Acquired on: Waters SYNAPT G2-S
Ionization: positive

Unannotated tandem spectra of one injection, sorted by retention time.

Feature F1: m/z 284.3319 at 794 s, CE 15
m/z	Height
60.0830	11
70.1018	9
89.9216	8
91.8966	18
98.8597	12
145.0992	12
146.0915	15
191.1002	10
201.0890	9
203.1772	22
206.9949	10
222.0728	24
223.0459	11
226.2102	15
240.2302	11
270.7780	11
274.9352	13
284.3312	999

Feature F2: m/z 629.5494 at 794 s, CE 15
m/z	Height
131.0850	37
133.1033	22
145.1028	45
149.1358	24
159.1183	29
175.1512	32
198.9882	21
262.2487	24
263.2533	25
264.2664	56
303.8913	31
341.2951	39
341.3052	171
508.1656	23
555.2606	22
562.3393	25
580.5112	22
629.5504	999

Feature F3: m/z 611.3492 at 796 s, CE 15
m/z	Height
114.0386	66
142.0853	67
169.9201	66
184.0967	115
243.1154	75
261.1264	361
283.3357	60
333.7137	76
359.1049	84
364.2595	55
440.0754	51
482.3902	53
485.8432	57
513.3714	999
514.3625	68
514.3749	70
514.3850	51
611.3553	77

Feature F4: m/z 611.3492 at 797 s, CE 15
m/z	Height
176.0666	54
243.1165	67
261.1271	426
267.0018	48
283.2643	71
306.3737	44
335.3359	55
359.1075	156
439.3406	46
462.7179	46
495.3633	48
508.9911	64
513.3713	999
513.4011	90
514.3663	69
514.3747	163
515.3802	56
611.3505	74

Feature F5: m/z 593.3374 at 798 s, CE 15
m/z	Height
79.9503	105
107.1363	98
114.0362	257
166.0845	184
192.0418	760
222.0511	227
254.9230	108
264.0633	999
283.2740	105
288.7331	96
298.0849	139
311.3199	114
318.3488	119
323.0832	181
341.0928	721
342.0974	211
448.3145	106
457.3456	115

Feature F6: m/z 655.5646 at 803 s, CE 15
m/z	Height
59.9223	94
78.9165	60
203.1805	113
236.9956	67
247.2179	79
325.0980	65
369.3383	156
371.3382	82
400.7818	88
423.3030	92
437.4740	66
468.3073	81
494.6034	63
517.0275	93
553.3589	69
572.5396	92
595.7277	65
655.5658	999

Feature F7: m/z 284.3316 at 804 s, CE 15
m/z	Height
84.0882	17
84.1022	17
93.9104	29
113.9981	60
126.0876	26
129.0719	32
166.7922	28
169.0988	15
171.9804	15
185.1284	17
190.2105	19
194.8406	27
206.7578	16
252.0128	40
254.0388	17
254.2494	42
256.8985	23
284.3322	999

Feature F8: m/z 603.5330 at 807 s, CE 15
m/z	Height
95.0875	102
102.0540	147
182.7875	195
262.2542	184
263.2520	110
264.2619	131
264.2681	226
265.2764	130
275.0374	142
343.7482	99
467.3621	112
494.9375	130
509.0516	112
540.1337	118
543.9489	147
585.4158	130
586.5879	136
603.5419	999

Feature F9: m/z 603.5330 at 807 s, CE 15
m/z	Height
81.0695	57
97.0644	43
121.1042	102
163.1494	96
203.0893	45
264.0639	47
264.2506	49
264.2659	82
265.2729	119
282.2767	49
341.0930	90
377.8563	38
388.9528	68
450.7519	41
519.9766	45
545.3749	50
597.9423	44
603.5329	999

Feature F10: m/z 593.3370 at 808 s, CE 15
m/z	Height
95.1289	140
98.9843	166
123.8928	108
124.0775	102
140.1078	128
141.9700	166
192.0421	762
216.2567	130
222.0514	111
264.0652	502
323.0820	312
328.9232	130
341.0907	999
343.0857	130
429.0733	133
457.3416	111
541.3538	140
586.0245	130

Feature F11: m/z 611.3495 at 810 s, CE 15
m/z	Height
89.0569	144
98.9844	186
154.1204	156
159.8239	147
261.1177	129
261.1272	641
276.2589	179
294.3667	192
308.9651	196
312.2940	143
431.3411	405
469.7938	141
513.3701	999
514.3753	291
515.3751	173
516.5140	128
534.5182	198
569.2512	158

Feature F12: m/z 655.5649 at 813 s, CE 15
m/z	Height
55.9671	90
178.9836	105
182.2185	92
227.2005	90
306.1687	106
369.3359	233
369.3426	87
383.7078	218
399.3678	140
403.0353	128
488.5034	179
517.3738	131
540.2958	120
559.9639	148
627.7840	133
633.8632	126
655.5558	333
655.5670	999

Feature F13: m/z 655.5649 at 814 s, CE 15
m/z	Height
67.0533	102
106.0754	102
175.1476	92
204.0838	97
241.1568	114
327.1081	151
342.3086	159
362.2008	102
369.3342	218
369.3439	264
370.3595	124
397.2911	99
398.2885	114
459.2818	97
467.3679	119
647.0076	121
651.3258	112
655.5612	999

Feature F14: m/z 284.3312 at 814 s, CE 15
m/z	Height
54.9997	75
62.9028	100
65.0342	79
66.9547	173
128.0539	65
133.1418	70
159.1270	70
170.0597	100
212.2444	63
215.9899	86
220.8057	65
227.1512	70
228.8176	113
252.0632	101
268.2270	68
270.1114	140
276.1152	100
284.3333	999

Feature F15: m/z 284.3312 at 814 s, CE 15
m/z	Height
107.0845	88
109.9249	32
129.1076	42
132.9540	37
133.1155	30
148.0250	24
172.1123	22
185.0643	37
186.0937	30
217.0005	25
238.8861	64
241.1164	21
243.0194	35
276.3428	98
276.7261	35
284.3306	999

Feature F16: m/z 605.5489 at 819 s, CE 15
m/z	Height
83.8840	90
136.0246	129
183.2248	132
186.1942	90
191.1064	87
193.8495	92
281.7784	81
314.7352	76
326.0664	77
333.7503	88
352.8253	76
376.7567	76
418.8701	79
436.3884	76
459.9260	103
564.3710	102
565.5309	80
605.5540	999

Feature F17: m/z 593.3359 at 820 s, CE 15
m/z	Height
60.0514	141
124.0776	120
191.2372	105
192.0412	530
193.0466	138
207.1047	151
222.0531	145
243.1147	144
264.0643	174
323.0832	239
341.0927	999
342.0951	165
379.8815	104
428.5098	124
484.1938	143
486.2375	105
561.5306	171
580.0320	111

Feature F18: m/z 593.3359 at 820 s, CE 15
m/z	Height
114.0372	101
164.0486	117
192.0424	761
212.9226	97
222.0509	230
243.1158	147
263.0843	90
264.0634	558
284.7896	128
294.0593	124
323.0776	115
323.0859	159
341.0927	999
404.9900	92
413.1274	97
496.6721	97
499.0915	97
593.3428	153

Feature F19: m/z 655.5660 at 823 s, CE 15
m/z	Height
91.0539	94
129.0715	92
148.8841	74
155.0710	67
157.1030	47
204.0878	36
314.3098	34
369.1546	34
369.3338	87
371.2238	41
371.3373	93
381.8015	49
477.1446	33
535.7964	36
542.7181	60
590.1621	41
641.7410	48
655.5656	999

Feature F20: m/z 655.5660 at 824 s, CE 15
m/z	Height
81.0702	49
94.0753	49
105.0720	48
117.0696	60
199.0340	51
337.1272	49
369.3333	52
369.3416	93
384.2365	40
385.1528	39
395.2773	47
423.3470	43
467.3777	44
474.2061	63
517.3719	52
601.9800	91
616.0869	44
655.5613	999

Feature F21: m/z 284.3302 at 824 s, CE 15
m/z	Height
65.9060	162
77.9468	111
84.0386	176
102.8610	99
105.0907	127
119.0654	89
131.0488	89
147.1596	85
156.8525	89
158.0331	120
177.0053	113
190.1157	82
198.0673	106
224.0097	94
253.8218	85
261.8965	129
263.1186	111
284.3302	999

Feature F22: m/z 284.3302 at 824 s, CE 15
m/z	Height
119.0867	68
133.0977	52
144.0500	35
148.0757	58
161.0710	33
184.0927	30
203.1420	35
211.0903	33
213.8864	49
222.1293	54
241.2352	33
252.1863	35
259.7254	44
259.9485	86
261.2165	121
267.9961	35
271.0837	103
284.3323	999

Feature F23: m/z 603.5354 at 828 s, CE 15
m/z	Height
95.0872	161
121.0688	135
236.0950	100
262.2513	95
263.2544	183
264.2639	245
264.2734	129
281.2674	82
288.9911	133
385.2420	117
425.4625	100
530.6580	144
532.1980	86
540.9375	106
551.6855	99
581.7410	87
599.0819	82
603.5333	999

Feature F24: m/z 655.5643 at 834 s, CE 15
m/z	Height
93.0682	72
109.0991	65
143.0876	92
203.1807	91
229.1218	87
281.0733	71
308.1870	74
369.3374	180
411.3483	108
423.3552	74
425.3671	165
467.3758	81
487.4243	77
512.0330	391
512.0629	94
603.1631	72
620.1360	67
655.5646	999

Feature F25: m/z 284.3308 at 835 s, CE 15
m/z	Height
54.9390	60
67.0154	71
80.9014	85
91.1021	59
106.0647	60
116.9560	88
135.8566	102
136.0618	60
156.0119	65
157.8353	67
173.7962	60
185.9604	90
218.2607	60
250.1482	136
251.0983	60
257.9819	76
278.2804	104
284.3294	999

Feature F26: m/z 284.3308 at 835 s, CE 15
m/z	Height
77.0035	113
128.9076	44
170.8286	33
176.0473	54
181.8222	42
213.0681	87
223.8788	57
245.1003	64
269.3160	61
284.3321	999

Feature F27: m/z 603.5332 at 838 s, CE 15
m/z	Height
71.0278	144
105.0674	133
260.3055	140
264.0671	272
264.2680	490
265.2723	160
341.0961	469
390.4514	140
404.3900	158
452.4581	220
467.9197	234
504.3668	125
505.1046	190
507.4713	160
520.9666	137
536.8160	125
603.5257	383
603.5402	999

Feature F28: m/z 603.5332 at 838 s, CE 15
m/z	Height
98.9840	35
121.1006	57
203.8412	49
222.0513	40
236.2327	35
264.0633	221
264.2698	182
323.0717	39
332.3572	66
341.0871	80
341.0952	77
341.3022	37
342.3081	41
467.0594	38
523.3669	43
557.4009	36
562.1763	35
603.5353	999

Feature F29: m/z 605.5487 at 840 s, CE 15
m/z	Height
67.0537	63
77.0404	89
93.0424	65
131.8523	62
161.0650	62
166.0844	64
192.0426	131
217.9763	62
264.0624	152
264.2709	135
341.0909	257
342.0975	85
388.9354	65
390.9959	121
436.9763	68
460.0963	76
597.6575	65
605.5502	999

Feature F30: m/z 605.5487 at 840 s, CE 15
m/z	Height
55.0520	51
67.0531	68
93.0693	81
114.0383	85
149.0963	53
192.0410	165
264.0630	322
264.2660	84
267.2719	96
309.2789	51
323.0825	50
341.0939	310
342.0937	54
361.2238	59
406.2804	50
511.3904	94
563.3154	104
605.5462	999

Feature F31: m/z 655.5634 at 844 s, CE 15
m/z	Height
81.0705	49
96.0902	39
105.0720	46
133.0867	75
133.1018	63
369.3362	150
370.3319	52
370.3442	49
371.2926	53
371.7735	39
384.2435	58
396.0060	48
404.7304	48
417.1001	51
440.3579	39
464.1201	48
525.9516	68
655.5638	999

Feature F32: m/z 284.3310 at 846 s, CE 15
m/z	Height
52.9858	73
65.0486	83
84.9412	79
97.9893	85
109.9784	113
130.0357	83
131.8451	131
136.0783	71
138.0779	103
145.0996	150
160.8730	67
178.1158	67
204.0017	89
245.1323	67
254.0723	69
265.0230	156
266.1591	73
284.3332	999

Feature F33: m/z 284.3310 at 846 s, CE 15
m/z	Height
82.8851	62
86.9076	125
105.0721	105
115.0035	62
127.1126	99
138.9216	88
152.1677	130
163.8390	122
167.8113	51
172.8844	76
189.1624	71
224.0471	62
240.0301	54
240.2299	65
240.2369	82
246.2014	116
257.0693	54
284.3315	999

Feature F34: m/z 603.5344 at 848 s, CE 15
m/z	Height
51.0616	83
63.9402	98
86.0426	74
88.0491	74
95.0865	170
146.1895	88
154.1150	104
192.0453	132
234.0915	76
262.2513	99
264.2705	166
265.2565	112
265.8447	108
293.2174	77
443.6849	81
525.5137	82
545.1050	100
603.5366	999

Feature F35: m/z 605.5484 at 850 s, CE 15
m/z	Height
70.9192	137
93.0680	140
95.0855	140
115.1536	118
125.9623	111
156.9375	121
214.0605	179
247.0524	150
258.0755	108
278.3030	108
341.0941	178
355.3141	106
394.2364	110
414.0390	103
580.6531	119
593.7558	115
593.8858	121
605.5499	999

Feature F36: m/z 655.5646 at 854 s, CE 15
m/z	Height
64.0643	88
68.0238	91
91.0543	88
91.9660	79
100.9834	90
119.0871	121
144.0794	87
240.1116	153
291.2747	110
342.3032	76
431.8189	81
450.3485	79
453.4502	77
481.9933	77
507.8629	112
519.2673	137
562.9048	104
655.5665	999

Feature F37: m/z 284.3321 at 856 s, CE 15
m/z	Height
57.9258	163
93.9402	172
105.9949	86
118.1180	114
118.9892	174
131.9462	81
155.0335	88
155.9692	121
199.0629	105
200.8306	105
205.8771	112
210.2563	107
216.2166	93
217.7474	91
228.8342	91
240.2474	88
284.3299	999
284.3363	241

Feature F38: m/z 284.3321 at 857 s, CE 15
m/z	Height
103.0811	50
105.0701	75
120.0142	50
131.0423	78
143.0869	46
162.0917	103
164.1327	54
173.0752	61
184.1668	54
187.2288	46
188.1499	76
203.1179	46
227.1987	50
233.7930	61
247.2684	67
259.0081	80
267.0458	67
284.3320	999

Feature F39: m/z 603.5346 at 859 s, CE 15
m/z	Height
109.1005	106
123.1179	110
133.1016	102
149.1338	113
187.1310	132
188.9009	115
192.0417	110
264.0624	114
264.2656	279
265.2710	147
265.2787	107
269.0155	104
277.1813	104
379.8459	163
547.3460	102
589.4301	124
598.6357	175
603.5370	999

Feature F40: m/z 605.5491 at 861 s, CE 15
m/z	Height
68.9002	113
98.8937	253
112.0744	113
188.9462	118
191.0176	124
192.0414	126
232.8194	255
243.1024	118
246.1541	172
259.1488	113
264.0652	323
269.7182	136
341.0920	403
498.2473	113
514.7371	120
571.5745	131
605.5430	999
605.5576	356

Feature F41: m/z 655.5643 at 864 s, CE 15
m/z	Height
119.0829	99
129.0715	84
133.0728	86
133.1019	130
141.8594	93
163.1152	79
191.0386	71
233.8571	105
269.7863	80
288.2397	83
335.7570	84
368.8226	103
369.3333	81
370.3410	76
557.5282	86
620.6647	94
639.1237	74
655.5614	999

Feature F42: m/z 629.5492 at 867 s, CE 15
m/z	Height
70.0422	45
131.0856	37
131.1463	43
133.1006	41
163.9405	51
207.8797	34
262.9350	38
317.6694	103
322.1532	34
322.9765	40
341.3050	164
342.3067	56
388.4611	42
392.6792	35
419.2027	43
441.0716	52
541.9136	35
629.5516	999

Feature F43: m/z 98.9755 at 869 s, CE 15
m/z	Height
53.9620	400
55.9884	777
59.9211	777
62.0845	333
66.9205	999
69.9592	333
74.0074	594
81.9032	509
83.0484	458
84.9756	511
87.9671	621
89.0624	666
91.0138	333
92.9261	488

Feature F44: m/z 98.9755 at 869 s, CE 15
m/z	Height
51.9257	628
58.0309	555
67.9683	583
67.9977	416
97.0797	999

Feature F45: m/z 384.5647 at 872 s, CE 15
m/z	Height
50.9788	99
63.9979	126
80.0838	140
120.8553	171
136.0630	999
137.0704	115
152.9109	75
152.9909	74
176.1715	93
183.9297	125
192.7950	74
228.1435	76
235.8064	108
249.8037	97
275.2812	75
292.0112	163
351.1373	106
380.1109	88

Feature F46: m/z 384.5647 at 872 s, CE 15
m/z	Height
98.9872	121
109.1035	56
119.0354	61
135.9609	101
136.0630	999
137.0590	104
167.8540	65
171.0931	58
187.1408	69
203.0306	93
203.1088	58
238.1582	91
284.9352	91
286.9655	56
324.3214	93
330.1928	60
330.9364	60
350.7931	117

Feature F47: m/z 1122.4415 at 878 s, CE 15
m/z	Height
60.0498	679
65.0494	523
74.8818	620
96.9066	728
749.5381	514
862.2179	634
1005.4873	583
1010.4932	613
1017.7831	508
1056.3043	999
1058.3389	527
1062.6947	830
1080.7943	511
1082.7454	747
1109.6285	604
1113.3651	938
1117.5123	973
1120.6846	607

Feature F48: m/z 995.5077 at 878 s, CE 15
m/z	Height
198.9094	548
329.2649	766
445.0209	544
600.3704	507
758.4890	507
812.8168	829
828.1067	500
859.3104	840
863.5942	496
881.5693	818
928.3212	629
948.0707	644
970.8441	544
982.0177	888
985.9939	662
986.6181	559
991.0649	525
991.5795	999

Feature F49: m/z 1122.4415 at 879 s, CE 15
m/z	Height
330.1320	557
669.5068	407
785.4683	404
944.4871	437
984.0840	630
1077.3209	463
1078.8079	442
1094.5940	419
1109.1246	466
1114.1394	612
1115.5171	498
1115.5604	896
1117.3578	431
1118.0325	999
1119.3025	826
1120.2246	519
1120.3445	592
1120.7314	513

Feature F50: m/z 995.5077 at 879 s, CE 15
m/z	Height
512.3972	563
714.4073	782
843.2770	733
908.4883	999
909.2759	598
936.3903	415
944.2505	629
948.0479	425
949.8696	560
963.3135	450
965.1765	560
967.2894	605
968.9218	494
979.6622	605
980.3535	609
981.8799	525
992.2679	508
995.5060	688

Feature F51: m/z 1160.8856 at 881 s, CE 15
m/z	Height
64.0530	302
900.4161	350
960.2104	647
1013.1559	283
1015.1327	294
1062.4098	472
1103.0574	293
1123.4897	311
1126.0396	326
1131.3771	333
1134.3126	345
1134.8938	293
1137.8408	517
1141.0656	323
1142.9243	777
1150.3569	297
1151.4773	999
1153.0924	295

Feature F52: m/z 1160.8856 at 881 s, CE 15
m/z	Height
177.8335	567
364.0794	389
579.6486	530
948.8812	931
970.4490	366
1003.0036	532
1082.2288	448
1086.8129	458
1087.3461	444
1109.3412	452
1123.6285	383
1137.9467	800
1138.2816	542
1140.3715	366
1147.5941	762
1151.5137	559
1154.8097	999
1157.8181	638

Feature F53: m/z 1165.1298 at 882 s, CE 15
m/z	Height
107.0845	614
107.8685	717
506.2873	712
764.9855	531
1004.7144	669
1022.9959	637
1026.2181	502
1042.6271	520
1063.8785	501
1065.1351	641
1072.7145	652
1084.2811	993
1126.9232	999
1133.7058	494
1144.7051	588
1147.1818	596
1152.9677	497
1154.0564	505

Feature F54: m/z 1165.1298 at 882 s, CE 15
m/z	Height
235.1342	416
907.3459	459
913.7298	766
979.1550	433
991.5040	999
1075.3015	440
1104.3767	391
1127.2576	481
1147.9487	430
1154.2599	374
1154.6980	486
1155.9331	518
1157.1246	620
1161.1251	666
1162.1571	948
1162.8469	957
1163.0603	386
1165.1127	679

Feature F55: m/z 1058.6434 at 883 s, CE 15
m/z	Height
69.0290	999
74.0285	300
75.9396	381
76.8776	419
209.7688	329
313.1890	389
866.6757	303
930.3701	673
957.0115	340
967.9885	303
976.4912	297
1002.6700	468
1012.6085	409
1021.1715	387
1033.5082	317
1037.3831	322
1052.1335	321
1052.3821	697

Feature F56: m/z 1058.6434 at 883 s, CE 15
m/z	Height
182.2317	551
349.9945	360
682.9936	367
794.6732	441
880.2042	492
915.6930	382
963.3569	465
1006.7694	430
1008.6882	362
1011.7925	351
1013.8552	356
1038.3732	718
1045.0763	408
1052.0380	518
1053.2114	999
1053.9851	753
1055.9156	610
1058.6537	476

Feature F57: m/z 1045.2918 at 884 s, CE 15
m/z	Height
60.0430	559
66.9423	496
137.0497	719
166.8773	531
753.9094	708
914.3046	863
976.7145	501
987.8672	535
1016.6442	758
1018.0637	999
1019.7917	815
1023.9124	816
1026.1794	504
1032.0470	541
1033.0962	515
1035.8628	668
1042.2770	501
1043.4257	491

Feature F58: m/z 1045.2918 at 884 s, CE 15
m/z	Height
243.0293	746
366.7499	610
404.1822	497
703.7404	608
865.1030	700
882.0662	746
886.8718	725
996.7086	466
1003.7411	537
1005.8959	447
1006.9045	842
1011.1115	675
1013.1193	444
1021.9153	999
1035.0123	675
1037.8364	463
1039.3781	450
1042.5834	463

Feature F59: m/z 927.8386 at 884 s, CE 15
m/z	Height
62.9826	630
71.9893	504
82.9266	584
103.8792	773
422.8015	956
428.4073	952
435.0894	504
726.5159	549
759.0159	608
811.5864	670
839.4122	670
847.7829	770
863.8497	582
872.5472	999
876.9933	500
901.3990	619
904.1014	677
915.6599	600

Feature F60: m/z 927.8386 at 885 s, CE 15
m/z	Height
181.2336	359
248.9767	373
261.9748	718
368.1313	444
463.9331	302
596.1923	600
780.8622	295
784.2744	423
825.1785	468
838.3967	451
854.4888	390
855.9548	555
899.2336	361
907.7692	439
908.3468	295
912.7271	502
917.7898	324
925.0537	999

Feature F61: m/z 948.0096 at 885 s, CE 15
m/z	Height
72.0816	450
74.9688	500
108.9265	669
123.9165	477
247.7469	428
390.1197	428
473.2475	588
802.2361	706
825.0460	587
863.8748	624
865.5268	607
888.9535	999
910.4082	893
923.2337	508
932.2752	643
935.3279	429
939.0416	460
940.0959	592

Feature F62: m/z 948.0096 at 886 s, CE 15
m/z	Height
325.2360	403
518.5674	392
701.5410	942
765.9821	360
767.1982	409
806.5978	758
816.6807	420
885.0040	474
898.7751	426
899.0306	443
904.0737	423
920.1885	999
921.0558	494
934.1491	466
936.3712	772
940.1866	466
945.4680	406
946.2693	650
